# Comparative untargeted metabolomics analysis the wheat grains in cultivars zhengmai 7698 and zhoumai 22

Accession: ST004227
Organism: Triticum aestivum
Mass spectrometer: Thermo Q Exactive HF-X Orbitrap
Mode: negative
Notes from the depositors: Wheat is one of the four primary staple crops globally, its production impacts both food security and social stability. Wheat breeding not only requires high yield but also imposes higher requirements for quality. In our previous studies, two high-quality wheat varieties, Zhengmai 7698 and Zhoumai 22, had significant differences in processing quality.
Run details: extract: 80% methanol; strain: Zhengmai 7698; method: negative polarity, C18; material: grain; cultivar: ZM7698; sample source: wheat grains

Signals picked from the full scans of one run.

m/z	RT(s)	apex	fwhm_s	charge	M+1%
190.928	327	6.8e6	2	-	-
209.004	327	6.5e6	22	-	-
159.066	327	6.4e6	5	-	-
142.992	327	5.6e6	28	-	-
152.996	327	4.7e6	44	-	-
223.019	327	4.0e6	31	-	-
233.004	327	3.8e6	45	-	-
227.092	327	3.6e6	6	-	-
248.999	327	2.9e6	31	-	-
186.982	327	2.8e6	16	-	-
265.031	327	2.7e6	6	-	-
239.014	327	2.5e6	52	-	-
173.002	327	2.3e6	50	-	-
115.039	327	2.2e6	4	-	-
171.006	327	2.1e6	65	-	-
243.049	327	1.8e6	4	-	-
159.006	327	1.6e6	34	-	-
313.031	327	1.4e6	30	-	-
127.039	327	1.4e6	6	-	-
183.007	327	1.2e6	27	-	-
315.107	327	1.2e6	4	-	-
189.017	327	1.1e6	14	-	-
142.065	328	2.5e6	5	-	-
511.240	328	2.4e6	11	-	-
721.237	328	1.7e6	4	-	-
437.143	328	1.6e6	5	-	-
250.072	328	1.5e6	4	-	-
431.098	328	1.2e6	5	-	-
387.094	328	1.0e6	4	-	-
483.149	328	6.7e6	5	1	25
427.197	328	5.1e6	6	1	20
461.110	328	3.9e6	5	-	-
467.177	328	3.0e6	6	-	-
481.139	328	2.8e6	5	-	-
590.210	328	2.3e6	5	-	-
769.222	328	2.3e6	5	-	-
473.203	328	2.1e6	10	-	-
621.220	328	1.9e6	5	-	-
579.209	328	1.7e6	5	-	-
502.095	328	1.7e6	4	-	-
395.097	328	1.6e6	4	-	-
349.127	328	1.6e6	4	-	-
570.173	328	1.5e6	5	-	-
293.105	328	1.5e6	5	-	-
377.099	328	1.5e6	3	-	-
465.198	328	1.4e6	13	-	-
643.205	328	1.4e6	2	-	-
247.003	328	1.2e6	5	-	-
611.257	328	1.2e6	4	-	-
491.194	328	1.1e6	3	-	-
334.151	329	5.1e6	5	-	-
479.123	329	3.0e6	5	-	-
525.256	329	1.9e6	6	-	-
215.013	329	1.8e6	40	-	-
537.161	329	1.4e6	6	-	-
405.138	329	1.2e6	2	-	-
613.192	329	1.1e6	4	-	-
479.214	329	3.4e6	8	-	-
419.170	329	2.8e6	5	-	-
487.105	329	2.5e6	5	-	-
237.081	329	1.8e6	4	-	-
507.073	329	1.3e6	3	-	-
383.114	329	1.3e6	3	-	-
501.161	329	1.0e6	8	-	-
441.177	329	1.0e6	4	-	-
249.062	330	4.4e6	5	-	-
267.072	330	4.2e6	5	-	-
283.086	330	2.7e6	6	-	-
207.008	330	1.7e6	18	-	-
693.205	330	1.4e6	5	-	-
331.083	330	1.1e6	4	-	-
189.113	330	1.0e6	9	-	-
225.113	331	6.5e6	5	-	-
637.178	331	4.7e6	4	1	33
845.252	331	3.4e6	6	1	54
521.089	331	1.7e6	3	-	-
293.101	331	1.6e6	5	-	-
593.188	331	1.5e6	5	-	-
333.110	331	1.4e6	4	-	-
181.050	331	4.9e6	5	-	-
161.081	331	3.7e6	5	-	-
319.094	331	2.8e6	7	-	-
241.119	331	1.6e6	6	-	-
209.045	331	1.4e6	12	-	-
166.026	331	1.1e6	4	-	-
130.086	332	5.1e6	5	-	-
437.167	332	4.5e6	6	1	22
451.068	332	3.1e6	9	-	-
238.070	332	2.0e6	4	-	-
343.083	332	1.4e6	4	-	-
343.119	332	1.3e6	4	-	-
197.081	332	1.1e6	5	-	-
345.098	332	1.0e6	6	-	-
245.093	332	6.4e6	4	-	-
223.097	332	5.3e6	5	-	-
443.193	332	4.5e6	8	-	-
433.151	332	3.7e6	5	-	-
113.060	332	3.4e6	4	-	-
1213.361	332	2.0e6	6	1	68
381.192	332	1.8e6	5	-	-
319.085	332	1.5e6	5	-	-
577.157	332	1.5e6	11	-	-
305.124	332	1.5e6	3	-	-
279.085	332	1.3e6	4	-	-
335.135	332	1.3e6	8	-	-
487.182	332	1.3e6	7	-	-
291.085	332	1.2e6	4	-	-
455.287	332	1.2e6	3	-	-
315.088	332	1.1e6	9	-	-
116.049	332	1.1e6	4	-	-
179.107	332	1.1e6	2	-	-
529.229	332	1.0e6	5	-	-
163.039	333	7.8e6	5	-	-
237.041	333	7.0e6	5	-	-
250.995	333	6.4e6	13	-	-
409.281	333	5.9e6	7	1	22
186.113	333	4.6e6	5	-	-
365.182	333	3.4e6	6	-	-
225.008	333	3.1e6	6	-	-
247.020	333	2.3e6	37	-	-
387.203	333	1.3e6	9	-	-
247.119	333	1.2e6	4	-	-
387.094	334	8.1e6	4	1	20
221.045	334	7.0e6	5	-	-
387.110	334	4.7e6	6	1	22
246.098	334	4.5e6	5	-	-
227.129	334	4.2e6	8	-	-
119.049	334	3.4e6	5	-	-
251.093	334	2.6e6	5	-	-
409.076	334	2.6e6	4	-	-
363.130	334	2.2e6	6	-	-
745.236	334	2.0e6	6	-	-
207.102	334	1.7e6	5	-	-
206.082	334	1.6e6	9	-	-
428.156	334	1.3e6	3	-	-
409.090	334	1.1e6	7	-	-
357.098	334	6.4e6	7	1	20
401.088	334	4.9e6	5	1	23
134.036	334	3.3e6	12	-	-
178.027	334	2.9e6	5	-	-
423.188	334	2.6e6	6	-	-
481.230	334	2.6e6	8	-	-
133.029	334	2.0e6	4	-	-
447.130	334	2.0e6	5	-	-
429.213	334	2.0e6	17	-	-
537.181	334	1.7e6	7	-	-
268.081	334	1.6e6	5	-	-
317.067	334	1.3e6	4	-	-
643.240	334	1.1e6	7	-	-
311.067	334	1.1e6	3	-	-
165.091	335	6.8e6	5	-	-
255.124	335	4.5e6	10	-	-
715.226	335	3.8e6	5	1	35
158.081	335	3.7e6	6	-	-
529.207	335	3.0e6	3	-	-
195.007	335	2.4e6	30	-	-
234.983	335	2.2e6	8	-	-
151.112	335	2.1e6	5	-	-
281.101	335	2.0e6	6	-	-
175.076	335	1.8e6	2	-	-
149.060	335	1.7e6	8	-	-
354.102	335	1.6e6	4	-	-
164.084	335	1.6e6	4	-	-
280.083	335	1.5e6	3	-	-
491.120	335	1.5e6	4	-	-
559.203	335	1.5e6	4	-	-
151.076	335	1.4e6	6	-	-
1273.384	335	1.2e6	3	-	-
469.076	335	1.0e6	2	-	-
959.284	335	6.2e6	5	1	51
385.093	335	4.8e6	5	1	26
471.185	335	3.4e6	5	-	-
389.084	335	3.0e6	5	-	-
378.177	335	2.3e6	6	-	-
125.060	335	2.0e6	5	-	-
623.163	335	1.3e6	3	-	-
1155.395	335	1.3e6	5	-	-
173.097	335	1.2e6	3	-	-
214.108	335	1.2e6	8	-	-
771.252	335	1.1e6	4	-	-
553.324	336	6.7e6	8	1	31
257.005	336	5.4e6	48	-	-
417.119	336	4.5e6	8	1	22
405.250	336	3.1e6	16	-	-
271.021	336	2.8e6	41	-	-
591.172	336	2.4e6	5	-	-
181.014	336	2.3e6	4	-	-
280.953	336	2.2e6	4	-	-
207.066	336	1.8e6	5	-	-
981.265	336	1.4e6	4	-	-
657.220	336	1.3e6	4	-	-
457.071	336	1.2e6	3	-	-
431.135	336	1.0e6	3	-	-
402.185	337	6.5e6	9	-	-
174.998	337	4.2e6	19	-	-
787.283	337	3.8e6	5	1	40
403.140	337	2.9e6	5	-	-
204.066	337	1.6e6	4	-	-
685.217	337	1.6e6	4	-	-
427.247	337	1.1e6	5	-	-
